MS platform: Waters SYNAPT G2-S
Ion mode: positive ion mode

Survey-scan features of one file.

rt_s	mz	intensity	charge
255	303.159	1.4e3	-
255	179.070	1.0e3	-
259	123.044	2.1e3	-
259	343.154	1.8e3	-
259	326.157	1.5e3	-
259	383.203	1.4e3	-
259	353.192	1.3e3	-
263	151.076	5.0e3	-
263	288.120	4.5e3	-
263	286.106	4.5e3	-
263	426.179	4.3e3	-
263	310.108	3.5e3	-
263	203.143	1.5e3	-
263	351.175	9.8e2	-
263	171.149	8.5e2	-
263	120.081	8.4e2	-
268	413.214	3.8e3	-
268	413.264	3.0e3	-
268	339.174	2.1e3	-
268	342.134	1.7e3	-
268	297.112	1.2e3	-
268	409.218	1.2e3	-
272	397.256	2.0e3	-
272	367.009	1.0e3	-
275	281.172	4.2e3	-
275	379.168	4.0e3	-
275	223.169	3.7e3	-
275	174.091	1.1e3	-
280	317.135	1.4e3	-
284	224.127	4.4e3	-
284	425.141	3.1e3	-
284	255.031	2.9e3	-
284	371.130	2.8e3	-
284	395.165	2.0e3	-
284	235.168	1.5e3	-
284	236.168	1.3e3	-
284	210.034	1.2e3	-
284	100.957	1.0e3	-
284	283.152	1.0e3	-
289	415.193	5.0e3	-
289	130.066	4.9e3	-
289	344.150	4.6e3	-
289	268.154	4.6e3	-
289	371.202	3.1e3	-
289	473.103	2.5e3	-
289	217.105	1.8e3	-
289	332.148	1.5e3	-
289	123.056	1.1e3	-
289	365.104	6.8e2	-
289	117.935	6.5e2	-
292	417.154	4.5e3	-
292	167.107	4.4e3	-
292	191.143	4.2e3	-
292	423.138	2.7e3	-
292	140.069	1.9e3	-
292	408.127	1.8e3	-
292	109.065	1.6e3	-
292	415.265	1.3e3	-
292	212.070	1.2e3	-
292	209.153	9.7e2	-
297	413.176	2.6e3	-
297	288.125	1.9e3	-
297	225.111	8.6e2	-
297	144.992	7.5e2	-
301	425.212	2.9e3	-
301	439.229	2.7e3	-
301	395.203	2.5e3	-
301	245.154	8.4e2	-
304	113.964	4.1e3	-
304	173.080	1.8e3	-
304	139.988	1.6e3	-
304	126.972	7.7e2	-
309	175.148	4.7e3	-
309	137.060	4.5e3	-
309	431.165	1.7e3	-
309	141.959	1.1e3	-
313	193.121	3.2e3	-
313	195.912	1.7e3	-
313	354.190	1.2e3	-
313	112.956	7.2e2	-
318	194.118	4.8e3	-
318	278.137	3.8e3	-
318	467.188	2.5e3	-
318	442.209	1.1e3	-
326	191.106	2.6e3	-
326	137.988	2.4e3	-
338	413.177	4.0e3	-
347	251.126	4.9e3	-
347	847.442	2.8e3	-
347	839.754	2.4e3	-
351	770.580	2.4e3	-
356	321.166	3.6e3	-
356	397.255	2.4e3	-
360	847.413	3.2e3	-
363	133.101	5.1e3	-
363	105.070	4.3e3	-
363	109.101	3.6e3	-
363	125.096	3.1e3	-
368	847.227	2.6e3	-
377	846.281	1.9e3	-
381	179.106	3.7e3	-
386	323.182	4.1e3	-
386	221.116	3.6e3	-
386	177.127	3.2e3	-
386	333.167	2.8e3	-
386	233.117	2.5e3	-
386	291.119	2.2e3	-
386	205.122	2.2e3	-
386	209.153	1.4e3	-
390	107.086	4.4e3	-
390	435.198	2.0e3	-
390	157.101	1.4e3	-
390	335.184	1.3e3	-
393	147.117	4.8e3	-
393	451.192	4.7e3	-
393	403.171	3.8e3	-
393	319.150	3.8e3	-
393	297.168	3.6e3	-
393	231.137	3.6e3	-
393	149.096	3.3e3	-
393	291.156	2.9e3	-
393	309.166	2.6e3	-
393	187.148	2.5e3	-
393	118.066	2.4e3	-
393	113.964	2.0e3	-
393	301.141	1.8e3	-
393	263.126	1.7e3	-
393	207.102	1.3e3	-
398	303.156	4.8e3	-
398	123.117	4.7e3	-
398	173.133	4.5e3	-
398	145.102	4.0e3	-
398	365.192	3.9e3	-
398	345.168	2.8e3	-
398	185.132	2.7e3	-
398	305.173	2.5e3	-
398	203.143	2.3e3	-
398	128.063	2.1e3	-
398	189.127	1.8e3	-
398	433.181	1.5e3	-
398	117.071	1.4e3	-
402	163.112	4.5e3	-
402	235.168	4.4e3	-
402	294.169	4.2e3	-
402	265.141	4.2e3	-
402	391.208	4.1e3	-
402	321.167	3.9e3	-
402	275.200	3.2e3	-
402	361.161	2.8e3	-
402	307.188	2.5e3	-
402	181.122	2.5e3	-
402	389.192	2.4e3	-
402	363.176	2.3e3	-
402	317.173	1.8e3	-
402	189.164	1.8e3	-
402	129.070	1.5e3	-
402	297.145	1.4e3	-
407	387.176	5.1e3	-
407	349.198	3.2e3	-
407	373.161	2.7e3	-
407	151.075	2.1e3	-
407	366.134	2.0e3	-
407	277.178	1.7e3	-
407	379.209	1.5e3	-
411	161.133	4.7e3	-
411	213.146	4.2e3	-
411	216.138	3.5e3	-
411	320.183	2.2e3	-
411	379.245	1.7e3	-
416	455.223	3.5e3	-
416	293.171	3.4e3	-
416	381.260	2.6e3	-
416	307.150	1.8e3	-
416	194.118	1.1e3	-
420	375.214	2.2e3	-
420	373.197	2.1e3	-
423	191.179	3.8e3	-
423	265.178	3.2e3	-
423	245.115	3.1e3	-
423	217.122	2.5e3	-
423	203.180	2.3e3	-
428	275.125	4.8e3	-
428	417.187	3.5e3	-
428	359.184	2.2e3	-
428	813.623	1.7e3	-
432	261.147	3.7e3	-
432	352.247	2.5e3	-
432	350.229	1.4e3	-
437	285.075	3.1e3	-
441	204.087	3.9e3	-
441	309.206	3.1e3	-
441	331.188	2.2e3	-
441	291.194	2.0e3	-
441	265.142	1.8e3	-
441	267.123	1.7e3	-
441	377.228	1.5e3	-
441	171.119	1.1e3	-
446	363.214	9.9e2	-
449	330.173	4.0e3	-
449	337.273	8.1e2	-
